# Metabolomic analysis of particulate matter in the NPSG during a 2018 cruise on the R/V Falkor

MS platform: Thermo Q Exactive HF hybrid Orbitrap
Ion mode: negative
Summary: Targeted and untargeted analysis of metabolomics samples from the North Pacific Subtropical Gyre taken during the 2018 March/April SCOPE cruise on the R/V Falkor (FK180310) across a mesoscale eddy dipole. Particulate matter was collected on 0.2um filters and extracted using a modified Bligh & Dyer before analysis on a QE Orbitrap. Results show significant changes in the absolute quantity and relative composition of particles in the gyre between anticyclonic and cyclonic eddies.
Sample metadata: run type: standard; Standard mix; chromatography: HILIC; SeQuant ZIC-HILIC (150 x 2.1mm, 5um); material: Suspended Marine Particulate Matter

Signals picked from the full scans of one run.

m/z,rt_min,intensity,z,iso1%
82.040,0.57,6.6e5,-,-
65.013,0.57,5.4e5,-,-
92.024,0.57,5.3e5,-,-
60.983,0.59,9.6e5,-,-
132.056,0.70,1.7e6,-,-
130.040,0.70,6.2e5,-,-
121.051,0.70,6.0e5,-,-
134.035,0.70,5.8e5,-,-
131.035,0.70,5.2e5,-,-
60.870,0.71,5.9e5,-,-
61.001,0.73,7.2e5,-,-
60.983,0.76,1.0e6,-,-
85.998,0.85,6.9e5,-,-
61.017,0.87,6.6e5,-,-
60.967,0.88,8.7e5,-,-
60.983,1.07,1.0e6,-,-
106.040,1.13,1.1e7,1,5
107.035,1.13,3.0e6,-,-
83.024,1.13,3.0e6,-,-
109.040,1.13,2.1e6,-,-
132.056,1.13,1.8e6,-,-
91.029,1.13,1.7e6,-,-
145.051,1.13,1.4e6,-,-
65.013,1.13,1.3e6,-,-
82.040,1.13,1.2e6,-,-
92.024,1.13,9.9e5,-,-
82.029,1.13,7.4e5,-,-
68.013,1.13,7.2e5,-,-
66.009,1.13,6.9e5,-,-
136.051,1.13,6.9e5,-,-
131.035,1.13,6.7e5,-,-
65.997,1.13,6.6e5,-,-
120.056,1.13,6.4e5,-,-
134.035,1.13,6.1e5,-,-
163.062,1.13,6.0e5,-,-
148.051,1.13,5.8e5,-,-
171.067,1.13,5.8e5,-,-
133.051,1.13,5.4e5,-,-
186.078,1.13,5.2e5,-,-
123.055,1.13,5.2e5,-,-
105.045,1.15,5.3e5,-,-
60.870,1.16,5.7e5,-,-
60.870,1.35,5.9e5,-,-
131.035,1.35,5.3e5,-,-
116.927,1.36,1.7e6,-,-
61.001,1.41,1.0e6,-,-
213.078,1.49,2.0e6,-,-
156.012,1.49,1.8e6,1,10
107.035,1.49,1.7e6,-,-
60.983,1.49,1.0e6,-,-
61.001,1.49,8.9e5,-,-
214.070,1.49,8.6e5,-,-
61.987,1.52,1.7e6,-,-
149.027,1.58,2.7e6,1,9
120.056,1.58,5.6e5,-,-
60.967,1.61,7.1e5,-,-
61.017,1.63,6.4e5,-,-
60.983,1.66,9.5e5,-,-
61.115,1.67,6.5e5,-,-
60.870,1.67,6.5e5,-,-
122.966,1.72,2.0e6,-,-
116.927,1.72,1.4e6,-,-
80.011,1.72,9.2e5,-,-
157.123,1.75,6.7e5,-,-
258.150,1.77,8.1e5,1,17
114.935,1.84,9.5e5,-,-
116.927,1.86,1.3e6,-,-
281.052,1.88,9.6e6,1,12
149.027,1.88,3.0e6,-,-
114.935,1.89,1.0e6,-,-
122.966,1.89,5.8e5,-,-
83.024,1.92,2.2e6,-,-
109.040,1.92,1.1e6,-,-
82.040,1.92,5.5e5,-,-
60.869,1.95,6.3e5,-,-
143.107,1.95,5.6e5,-,-
114.935,1.98,9.2e5,-,-
100.984,2.02,7.5e5,-,-
106.040,2.05,5.7e6,-,-
107.035,2.05,1.3e6,-,-
145.051,2.05,5.6e5,-,-
112.984,2.06,4.9e6,1,2
68.995,2.08,9.8e5,-,-
205.036,2.12,2.0e6,1,11
127.058,2.12,7.2e5,-,-
60.870,2.12,6.5e5,-,-
171.048,2.14,3.6e6,1,10
105.045,2.17,6.1e5,-,-
137.023,2.19,1.1e7,1,7
93.033,2.19,4.9e6,1,7
115.075,2.19,1.3e6,-,-
60.983,2.19,1.1e6,-,-
277.129,2.19,9.1e5,1,12
60.967,2.19,6.9e5,-,-
61.017,2.19,6.5e5,-,-
289.130,2.19,6.5e5,-,-
107.035,2.22,2.1e6,-,-
61.987,2.22,1.8e6,-,-
132.056,2.22,1.3e6,-,-
120.056,2.22,5.8e5,-,-
171.067,2.22,5.2e5,-,-
121.051,2.22,5.2e5,-,-
166.054,2.23,7.3e5,-,-
76.990,2.25,5.3e5,-,-
147.011,2.26,1.3e6,-,-
99.008,2.26,1.2e6,-,-
61.001,2.26,8.8e5,-,-
93.033,2.34,3.5e6,-,-
74.993,2.34,3.0e6,-,-
83.024,2.35,2.1e6,1,4
145.051,2.35,8.4e5,-,-
82.040,2.35,5.6e5,-,-
134.046,2.35,5.5e5,-,-
91.029,2.37,9.7e5,-,-
132.983,2.37,5.2e5,-,-
60.983,2.40,8.9e5,-,-
109.040,2.43,1.7e6,-,-
92.024,2.43,6.3e5,-,-
60.983,2.49,8.5e5,-,-
60.870,2.55,5.3e5,-,-
61.017,2.58,5.7e5,-,-
114.935,2.60,1.0e6,-,-
125.035,2.61,3.4e6,1,7
241.083,2.67,8.9e5,1,15
60.983,2.67,8.2e5,-,-
114.935,2.69,9.7e5,-,-
109.040,2.71,7.7e5,-,-
60.983,2.72,9.9e5,-,-
61.987,2.78,2.1e6,-,-
60.869,2.81,5.5e5,-,-
149.027,2.83,6.0e6,1,6
61.001,2.83,8.1e5,-,-
106.040,2.87,8.2e6,-,-
83.024,2.87,2.7e6,-,-
107.035,2.87,2.2e6,-,-
109.040,2.87,1.8e6,-,-
132.056,2.87,1.3e6,-,-
91.029,2.87,1.1e6,-,-
145.051,2.87,9.1e5,-,-
82.040,2.87,8.9e5,-,-
92.024,2.87,8.7e5,-,-
65.013,2.87,7.5e5,-,-
82.029,2.87,6.4e5,-,-
68.013,2.87,6.0e5,-,-
123.055,2.87,5.3e5,-,-
136.051,2.87,5.1e5,-,-
60.967,2.91,6.9e5,-,-
61.017,2.91,5.3e5,-,-
60.983,2.94,9.7e5,-,-
60.869,3.00,5.9e5,-,-
106.040,3.04,7.1e6,1,4
145.051,3.04,7.7e5,-,-
105.045,3.04,5.3e5,-,-
120.056,3.04,5.2e5,-,-
114.935,3.12,1.7e6,-,-
74.993,3.18,2.1e6,-,-
119.016,3.21,1.8e6,-,-
106.040,3.23,6.4e6,1,6
107.035,3.23,1.8e6,-,-
109.040,3.23,1.6e6,-,-
91.029,3.23,9.6e5,-,-
82.040,3.23,7.8e5,-,-
145.051,3.23,7.8e5,-,-
92.024,3.23,5.7e5,-,-
114.935,3.24,2.8e6,-,-
339.904,3.24,1.4e6,-,-
144.066,3.26,4.2e6,1,8
116.933,3.28,1.2e6,-,-
337.906,3.32,3.4e6,1,4
105.045,3.38,5.8e5,-,-
248.973,3.40,7.0e7,1,2
255.233,3.40,1.7e6,-,-
283.264,3.40,1.5e6,1,23
162.959,3.40,1.4e6,-,-
228.932,3.40,1.1e6,-,-
560.876,3.40,7.0e5,-,-
289.129,3.40,5.8e5,-,-
237.124,3.40,5.6e5,-,-
259.119,3.40,5.4e5,-,-
188.939,3.40,5.4e5,-,-
61.001,3.44,1.0e6,-,-
60.967,3.44,7.9e5,-,-
61.017,3.46,7.7e5,-,-
114.935,3.56,1.3e6,-,-
82.029,3.64,5.1e5,-,-
87.044,3.77,1.4e6,-,-
114.935,3.82,1.0e6,-,-
60.869,3.82,5.8e5,-,-
94.979,3.88,7.2e6,-,-
87.044,3.88,1.7e6,1,7
61.001,3.89,9.5e5,-,-
277.129,3.89,5.7e5,-,-
199.170,3.89,5.3e5,-,-
87.044,3.94,1.6e6,-,-
114.935,3.95,1.1e6,-,-
76.969,3.95,1.1e6,-,-
60.983,3.97,8.8e5,-,-
134.046,4.00,1.2e6,-,-
82.029,4.04,5.9e5,-,-
106.040,4.09,9.0e6,1,6
